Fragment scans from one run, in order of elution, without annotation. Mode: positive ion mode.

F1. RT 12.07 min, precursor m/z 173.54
Strong, > 30 %:
118.18	132.21	144.22
Medium, 10–30 %:
145.23	158.25	159.26	173.27	173.54
Weak, ≤ 10 %:
86.18	91.14	106.17	117.17	128.89	131.20	133.20	146.24	173.30

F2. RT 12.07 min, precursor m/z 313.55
Strong, > 30 %:
263.46	281.49	313.68
Medium, 10–30 %:
69.14	81.15	109.21	121.22	147.26	235.44	245.43	253.47	295.52	313.55
Weak, ≤ 10 %:
95.18	146.85	161.29	217.41	313.49

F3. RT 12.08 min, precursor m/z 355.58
Strong, > 30 %:
199.27	255.39
Medium, 10–30 %:
69.14	83.17	95.18	99.08	101.20	109.21	123.24	143.15	151.30	299.46	355.58
Weak, ≤ 10 %:
125.12	142.26	173.55	200.27	355.54

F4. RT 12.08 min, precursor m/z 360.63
Strong, > 30 %:
109.21	265.48	311.53
Medium, 10–30 %:
67.12	69.14	81.15	83.17	95.18	123.24	139.25	155.26	173.29	187.32	201.35	293.50	343.59
Weak, ≤ 10 %:
129.15	360.72

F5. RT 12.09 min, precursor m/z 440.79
Strong, > 30 %:
89.15	133.22	423.75
Medium, 10–30 %:
71.16	85.19	129.22	177.29	229.44	283.46	424.76
Weak, ≤ 10 %:
69.14	95.18	109.21	130.22	173.55	239.39	273.51	440.80

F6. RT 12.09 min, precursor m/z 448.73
Strong, > 30 %:
81.15	95.18	107.19	113.17	119.20	121.22	123.20	133.23	173.55	189.31	191.30	285.49	373.61	383.60	401.60	401.63	415.66	433.69

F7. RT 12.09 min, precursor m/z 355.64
Strong, > 30 %:
83.17	109.21	199.27	255.39	355.58
Medium, 10–30 %:
69.14	81.15	95.18	99.08	101.20	121.22	123.24	135.25	143.15	149.28	151.30	299.46	355.54

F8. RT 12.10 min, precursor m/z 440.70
Strong, > 30 %:
89.15	133.22	423.75
Medium, 10–30 %:
69.14	71.16	85.19	129.22	177.29	229.44	283.46	424.76
Weak, ≤ 10 %:
83.17	95.18	109.21	119.20	121.22	130.22	133.23

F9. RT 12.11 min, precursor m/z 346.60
Strong, > 30 %:
265.44	283.47
Medium, 10–30 %:
174.30	195.37	237.42	284.48	297.50	331.55
Weak, ≤ 10 %:
81.15	95.18	113.17	135.25	247.41	269.48	298.50	332.55	346.69

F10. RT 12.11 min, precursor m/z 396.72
Strong, > 30 %:
89.15	133.22	239.39	379.68
Medium, 10–30 %:
71.16	85.19	177.29	380.69
Weak, ≤ 10 %:
69.14	83.17	95.18	109.21	163.24	169.25	173.55	195.32	229.44	352.54

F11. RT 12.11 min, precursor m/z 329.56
Strong, > 30 %:
95.18	195.37	265.44	281.49	283.47
Medium, 10–30 %:
81.15	109.21	119.20	121.22	123.24	135.25	237.42	247.41	253.47	263.46	329.54
Weak, ≤ 10 %:
146.84	146.85

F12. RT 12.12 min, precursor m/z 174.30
Strong, > 30 %:
174.30
Medium, 10–30 %:
118.18	132.21
Weak, ≤ 10 %:
57.13	91.14	106.17	117.17	122.02	124.92	130.19	131.20	142.07	142.22	144.22	145.23	146.24	158.25	159.26

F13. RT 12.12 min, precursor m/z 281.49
Strong, > 30 %:
221.41	249.43	281.49
Medium, 10–30 %:
57.13	81.15	95.18	109.21	123.20	133.23	137.23	147.26	203.38	207.34	231.40	249.40	263.46

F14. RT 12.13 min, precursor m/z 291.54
Strong, > 30 %:
57.13	71.16	89.15	151.25
Medium, 10–30 %:
85.19	130.22	133.22
Weak, ≤ 10 %:
69.14	73.14	83.17	99.22	107.18	173.54	251.30	291.48	291.52	291.54

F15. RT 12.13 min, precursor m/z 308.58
Strong, > 30 %:
89.15	133.22	151.25	291.54
Medium, 10–30 %:
71.16	85.19
Weak, ≤ 10 %:
59.11	81.15	83.17	99.08	107.18	130.22	152.25	173.54	229.44	277.45	292.55

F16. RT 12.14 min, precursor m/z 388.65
Strong, > 30 %:
81.15	95.18	289.47	293.54	303.53	307.57	321.52	321.56	353.62	357.58
Medium, 10–30 %:
109.21	121.22	173.54	261.44	322.53	339.55

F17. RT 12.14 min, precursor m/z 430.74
Strong, > 30 %:
109.21	173.54	303.53	335.59	345.58	349.58	363.61	381.64	413.64
Medium, 10–30 %:
81.15	95.18	121.22	123.24	311.60	377.64	389.62	395.67	430.75

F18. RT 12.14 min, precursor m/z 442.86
Strong, > 30 %:
199.37	270.55	442.86
Medium, 10–30 %:
89.15
Weak, ≤ 10 %:
88.16	95.18	107.19	109.21	119.20	121.22	123.24	133.23	145.27	149.28	200.37	271.55	411.62	442.66

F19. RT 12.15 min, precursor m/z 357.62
Strong, > 30 %:
227.35	228.36	357.62
Medium, 10–30 %:
69.14	81.15	89.15	95.18	109.21	121.18	121.22	122.19	123.24	147.26	165.25	173.54	357.56

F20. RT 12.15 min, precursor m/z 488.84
Strong, > 30 %:
81.15	95.18	107.19	109.21	119.20	121.18	121.22	123.20	133.22	133.23	137.23	165.25	421.65	471.74	471.80	488.72	488.75	488.85

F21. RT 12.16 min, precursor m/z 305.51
Strong, > 30 %:
273.46
Medium, 10–30 %:
119.20	133.23	161.26	245.43	305.51
Weak, ≤ 10 %:
105.17	107.19	131.22	143.23	173.54	175.29	191.33	255.43	274.46	305.46

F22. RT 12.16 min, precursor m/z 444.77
Strong, > 30 %:
89.15	165.25	199.27	299.46	315.49	399.65	427.73
Medium, 10–30 %:
83.17	101.20	109.21	121.18	133.22	277.49	377.64	400.65	428.73	444.68	444.77

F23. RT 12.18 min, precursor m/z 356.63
Strong, > 30 %:
121.18	227.35
Medium, 10–30 %:
89.15	133.22	165.25	228.36
Weak, ≤ 10 %:
80.96	81.15	93.16	95.14	95.18	105.00	109.21	139.21	147.23	159.27	173.54	307.53

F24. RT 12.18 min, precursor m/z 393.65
Strong, > 30 %:
159.22	393.65
Medium, 10–30 %:
115.15	195.32	393.62
Weak, ≤ 10 %:
89.15	95.18	99.14	107.19	109.21	119.20	121.22	133.22	133.23	173.55	233.33	301.48	393.59

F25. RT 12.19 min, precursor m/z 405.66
Strong, > 30 %:
149.17	405.66
Medium, 10–30 %:
109.21	127.24	229.37	271.46	405.63
Weak, ≤ 10 %:
71.16	81.15	95.18	111.15	121.22	123.24	133.23	146.85	167.20	255.45	389.62

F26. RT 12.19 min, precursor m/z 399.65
Strong, > 30 %:
199.27	299.46
Medium, 10–30 %:
83.17	99.08	101.20	143.15	399.65
Weak, ≤ 10 %:
125.12	140.15	142.26	173.55	200.27	225.31	240.34	243.34	255.39	300.46

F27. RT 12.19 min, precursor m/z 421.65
Strong, > 30 %:
421.65
Medium, 10–30 %:
147.13	321.46
Weak, ≤ 10 %:
73.14	90.86	121.09	141.23	148.13	173.54	188.20	203.25	221.27	222.28	257.43	322.47	342.22	421.70	421.71

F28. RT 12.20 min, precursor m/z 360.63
Strong, > 30 %:
95.18	215.39	233.42	261.44	265.48	279.47	311.53
Medium, 10–30 %:
81.15	109.21	121.22	123.24	135.25	153.24	235.44	266.48	267.50

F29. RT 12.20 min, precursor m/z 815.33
Strong, > 30 %:
199.27	299.46	399.65	400.65
Medium, 10–30 %:
173.54	300.46
Weak, ≤ 10 %:
101.20	143.15	173.55	174.49	200.27	394.32	399.68	421.65	428.79	543.39	584.74	585.78

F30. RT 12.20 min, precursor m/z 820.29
Strong, > 30 %:
421.65	422.65
Medium, 10–30 %:
173.55	321.46
Weak, ≤ 10 %:
95.18	135.07	147.13	173.53	173.54	173.56	203.24	221.27	238.69	314.59	321.07	322.47	339.53	734.83

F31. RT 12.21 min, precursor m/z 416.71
Strong, > 30 %:
193.31	289.50	307.53	317.53	335.55	349.58	367.61
Medium, 10–30 %:
95.18	109.21	147.26	199.27	321.56	331.56	331.59	381.64	399.65	399.67	416.66

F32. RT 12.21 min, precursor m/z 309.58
Strong, > 30 %:
59.11	69.14	71.16	81.15	83.17	95.18	97.20	109.21	111.23	121.22	123.24	137.27	147.26	273.53
Medium, 10–30 %:
249.50	291.56

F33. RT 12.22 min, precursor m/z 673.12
Strong, > 30 %:
145.23
Medium, 10–30 %:
89.15	133.22	274.55	459.73	673.12
Weak, ≤ 10 %:
81.15	87.13	109.17	109.21	119.20	121.18	133.23	146.23	146.85	483.85	673.05	673.18

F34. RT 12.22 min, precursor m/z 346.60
Strong, > 30 %:
237.42	265.44	283.47	297.50
Medium, 10–30 %:
81.15	95.18	109.21	111.15	143.25	155.26	173.54	209.40	219.39	247.41	284.48	315.51

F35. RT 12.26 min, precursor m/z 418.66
Strong, > 30 %:
111.15	129.18	183.28	201.31	401.61
Medium, 10–30 %:
81.15	95.18	109.21	143.21	147.21	149.17	171.23	283.47	319.54	329.49	369.57	402.62	418.68

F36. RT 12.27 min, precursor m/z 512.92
Strong, > 30 %:
89.15	133.22	327.53
Medium, 10–30 %:
95.18	123.20	133.23	137.23	155.26	173.54	177.29	241.38	283.46	328.53	463.73	495.88	512.77	512.81	512.93

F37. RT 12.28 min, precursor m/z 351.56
Strong, > 30 %:
351.56
Medium, 10–30 %:
95.18	319.54	351.60
Weak, ≤ 10 %:
81.15	89.15	93.16	109.21	115.15	121.22	135.25	149.28	160.92	173.55	291.52	301.51	319.51	333.57

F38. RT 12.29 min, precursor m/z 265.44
Strong, > 30 %:
67.12	81.15	95.18	109.21
Medium, 10–30 %:
93.16	107.19	111.15	133.23	135.25	137.23	149.28	215.39	233.42	265.42	265.44	265.48
Weak, ≤ 10 %:
146.84	146.85

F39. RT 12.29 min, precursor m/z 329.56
Strong, > 30 %:
169.27	229.35	246.40	270.46	283.47
Medium, 10–30 %:
81.15	95.18	111.15	121.22	135.25	173.54	186.32	209.40	263.46	265.44	329.54

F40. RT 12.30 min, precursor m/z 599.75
Strong, > 30 %:
251.30	291.37
Medium, 10–30 %:
173.54	252.30	263.31	292.37	349.47	599.91
Weak, ≤ 10 %:
89.15	99.18	121.22	133.22	291.35	350.47	413.65	415.67	582.89	599.88

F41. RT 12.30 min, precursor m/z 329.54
Strong, > 30 %:
95.18	169.27	173.54	229.35	263.46	270.46	283.47
Medium, 10–30 %:
81.15	109.21	121.22	135.25	246.40	247.41	265.44	297.48	329.54

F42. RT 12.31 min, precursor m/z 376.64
Strong, > 30 %:
97.20	117.17	125.22	173.54	203.33	243.40	275.47
Medium, 10–30 %:
69.10	69.14	81.15	83.17	89.15	95.18	109.21	121.22	250.33	293.50

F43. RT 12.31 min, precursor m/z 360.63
Strong, > 30 %:
95.18	215.39	233.42	265.48	279.47	297.50	311.53
Medium, 10–30 %:
67.12	81.15	109.21	121.22	133.23	135.25	251.45	261.44	266.48
Weak, ≤ 10 %:
129.15

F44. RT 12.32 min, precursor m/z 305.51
Strong, > 30 %:
273.46	305.51
Medium, 10–30 %:
71.16	81.15	85.19	89.15	109.21	119.20	123.20	133.23	151.25	161.26	245.43	255.43	305.55	305.61
Weak, ≤ 10 %:
207.15

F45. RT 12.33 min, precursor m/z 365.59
Strong, > 30 %:
365.59	365.63
Medium, 10–30 %:
81.15	89.15	95.18	173.54	333.57
Weak, ≤ 10 %:
69.14	71.16	109.21	123.24	132.01	151.26	173.55	195.32	349.64	365.54

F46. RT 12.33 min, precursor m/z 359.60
Strong, > 30 %:
81.15	83.17	95.18	189.30	203.33	215.39	233.42	261.44	265.48	279.47	297.50	311.53
Medium, 10–30 %:
109.21	111.19	121.22	125.22

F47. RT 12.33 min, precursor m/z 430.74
Strong, > 30 %:
303.53	331.56	349.58	363.61	381.64
Medium, 10–30 %:
81.15	95.18	107.19	109.21	121.22	149.28	173.55	304.54	332.56	335.59	350.59	395.67	430.75

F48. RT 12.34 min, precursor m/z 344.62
Strong, > 30 %:
83.17	189.30	267.50	277.49	295.52
Medium, 10–30 %:
81.15	95.18	97.20	109.21	115.15	121.22	125.22	173.54	203.33	285.47	296.52	312.48

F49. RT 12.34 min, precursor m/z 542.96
Strong, > 30 %:
89.15	133.22	177.29	254.39	371.60
Medium, 10–30 %:
95.18	121.22	123.24	147.26	173.54	213.34	327.52	372.60	542.82	542.85	542.89	542.96
Weak, ≤ 10 %:
146.85

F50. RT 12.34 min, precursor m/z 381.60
Strong, > 30 %:
381.60
Medium, 10–30 %:
95.18	109.21	121.22	133.23	135.25	137.23	173.54	331.56	349.58	381.64
Weak, ≤ 10 %:
69.14	81.15	107.19	165.29	331.59	359.38

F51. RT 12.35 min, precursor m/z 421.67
Strong, > 30 %:
421.67	421.71
Medium, 10–30 %:
173.54
Weak, ≤ 10 %:
81.15	95.18	107.19	109.21	119.20	121.22	123.24	127.24	161.29	173.27	215.34	373.57	381.58	389.62	421.62

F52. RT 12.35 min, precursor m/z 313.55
Strong, > 30 %:
263.46
Medium, 10–30 %:
217.41	235.44	281.49
Weak, ≤ 10 %:
69.14	81.15	95.18	109.21	121.22	135.25	161.29	165.29	227.40	245.43	264.47	299.52	313.68

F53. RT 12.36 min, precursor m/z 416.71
Strong, > 30 %:
215.34	229.37	317.53	335.55	349.58	367.61	385.64
Medium, 10–30 %:
81.15	95.18	109.21	133.23	147.26	151.26	165.25	289.50	307.53	399.67	416.66

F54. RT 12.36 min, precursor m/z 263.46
Strong, > 30 %:
235.44	263.46
Medium, 10–30 %:
67.12	81.15	93.16	95.18	107.19	109.21	121.22	123.20	123.24	165.29	179.32	217.41	227.40	245.43
Weak, ≤ 10 %:
146.84	146.85

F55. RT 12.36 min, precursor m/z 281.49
Strong, > 30 %:
173.54	263.46
Medium, 10–30 %:
81.15	95.18	109.21	119.20	235.44	249.43	281.49
Weak, ≤ 10 %:
57.13	133.23	137.23	172.10	198.22	203.38	281.38	281.43	281.47

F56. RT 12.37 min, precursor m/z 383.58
Strong, > 30 %:
383.58
Medium, 10–30 %:
173.55
Weak, ≤ 10 %:
81.15	95.18	107.19	109.21	121.22	123.24	135.25	165.25	173.54	267.38	281.41	305.55	327.47	333.57	383.71	383.82

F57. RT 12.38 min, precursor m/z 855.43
Strong, > 30 %:
133.22	173.55	247.45	291.52	839.39	855.43
Medium, 10–30 %:
147.23	169.26	173.54	177.29	255.77	292.52	548.87	565.56	680.96	745.07	831.48
Weak, ≤ 10 %:
308.06

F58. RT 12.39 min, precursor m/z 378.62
Strong, > 30 %:
129.15	185.26
Medium, 10–30 %:
83.17	97.20	117.17	125.22	135.20	173.54	215.34	229.37	243.40	259.41
Weak, ≤ 10 %:
81.15	121.22	157.17	177.34	232.31	250.33

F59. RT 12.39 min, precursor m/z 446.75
Strong, > 30 %:
241.38	365.59	397.65
Medium, 10–30 %:
95.18	109.21	111.15	121.22	167.27	173.54	181.27	181.30	191.30	213.32	227.35	255.41	347.60	366.60	379.66

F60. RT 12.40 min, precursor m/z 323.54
Strong, > 30 %:
235.40	263.46	291.48
Medium, 10–30 %:
292.49
Weak, ≤ 10 %:
69.14	81.15	93.16	95.18	109.21	121.22	147.26	173.55	217.41	235.44	264.47	323.54

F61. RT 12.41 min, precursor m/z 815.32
Strong, > 30 %:
173.54	217.36	313.58	314.59	455.82	456.83
Medium, 10–30 %:
239.47
Weak, ≤ 10 %:
95.18	123.20	125.22	146.37	218.36	308.23	354.96	358.43	397.92	459.65	632.23

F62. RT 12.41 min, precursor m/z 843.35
Strong, > 30 %:
227.35	245.38	313.58	314.59	483.85	484.85
Medium, 10–30 %:
125.22	173.54	189.30	228.36	246.39
Weak, ≤ 10 %:
97.20	171.27	173.55	190.30	313.56	502.88	731.90

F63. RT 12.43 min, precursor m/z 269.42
Strong, > 30 %:
133.23	269.42
Medium, 10–30 %:
171.29	173.54	209.34	213.34	269.46
Weak, ≤ 10 %:
69.14	85.11	95.18	107.19	112.08	125.18	173.54	185.32	211.32	228.46	237.42

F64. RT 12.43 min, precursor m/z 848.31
Strong, > 30 %:
848.31
Medium, 10–30 %:
136.77	146.84	146.85	168.66	173.54	178.00	214.25	303.20	306.86	374.96	500.71	541.45	562.79	660.01
Weak, ≤ 10 %:
109.21	146.87	163.27

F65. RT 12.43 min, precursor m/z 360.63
Strong, > 30 %:
279.47	297.50
Medium, 10–30 %:
209.40	251.45	261.44	280.48	298.51	311.53
Weak, ≤ 10 %:
81.15	95.18	109.21	113.17	121.22	129.15	133.23	283.51	312.53

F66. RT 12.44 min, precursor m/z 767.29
Strong, > 30 %:
89.15	133.22	247.45	291.52	750.25	767.29
Medium, 10–30 %:
87.13	177.29	751.25
Weak, ≤ 10 %:
85.19	121.18	131.20	147.23	149.24	165.25	175.27	248.46	292.53

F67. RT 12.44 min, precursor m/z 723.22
Strong, > 30 %:
89.15	133.22	247.45	291.52	706.18	723.22
Medium, 10–30 %:
85.19	87.13	121.19	147.23	165.26	173.54	177.29	292.53	707.18
Weak, ≤ 10 %:
130.22	175.27	335.59

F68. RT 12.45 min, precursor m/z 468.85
Strong, > 30 %:
89.15	133.22	283.46
Medium, 10–30 %:
177.29	284.46
Weak, ≤ 10 %:
71.16	85.19	95.18	109.21	121.22	123.20	129.22	134.22	195.32	239.39	451.81	452.81	468.85

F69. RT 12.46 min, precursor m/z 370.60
Strong, > 30 %:
370.60
Medium, 10–30 %:
328.55
Weak, ≤ 10 %:
81.15	95.18	109.21	121.22	133.23	173.54	215.39	233.42	282.50	293.54	303.53	321.56	325.65	329.56	356.58	370.80

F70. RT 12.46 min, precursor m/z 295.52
Strong, > 30 %:
235.44	263.46
Medium, 10–30 %:
81.15	95.18	123.20	133.23	135.25	137.23	147.26	151.26	277.49	295.52
Weak, ≤ 10 %:
57.13	121.22	173.54	217.41

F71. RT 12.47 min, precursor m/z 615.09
Strong, > 30 %:
89.15	133.22	173.54	227.43	415.67
Medium, 10–30 %:
173.55	177.29	228.43	416.67	615.10
Weak, ≤ 10 %:
87.13	95.18	109.21	130.22	149.24	151.26	598.01	614.95

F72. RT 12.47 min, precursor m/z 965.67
Strong, > 30 %:
173.54
Medium, 10–30 %:
117.21	173.55	175.31	233.41	334.61
Weak, ≤ 10 %:
123.18	130.22	163.60	166.45	176.59	182.83	267.46	293.74	303.06	307.83	321.36	338.20

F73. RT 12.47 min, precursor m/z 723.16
Strong, > 30 %:
89.15	133.22	291.52	706.18	723.22
Medium, 10–30 %:
85.19	87.13	121.19	147.23	149.24	177.29	247.45	292.53	707.18
Weak, ≤ 10 %:
165.26	175.27	221.36	335.59

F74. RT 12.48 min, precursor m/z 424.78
Strong, > 30 %:
89.15	133.22	239.39
Weak, ≤ 10 %:
69.14	71.16	85.19	90.15	95.18	109.21	130.22	134.22	151.25	173.54	177.29	195.32	240.39	407.74	424.79

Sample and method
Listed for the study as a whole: Synechococcus, environmental samples
Mass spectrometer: Orbitrap ID-X
Preparation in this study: Solid-phase extraction (PPL) of marine DOM and algal extracts; LC-MS/MS on Orbitrap ID-X, positive mode, data-dependent MS2.
Method: Orbitrap ID-X, positive mode, MS2
Extract: PPL solid-phase extraction
Title: DOM Interlab-LCMS 2021 - lab13
MassIVE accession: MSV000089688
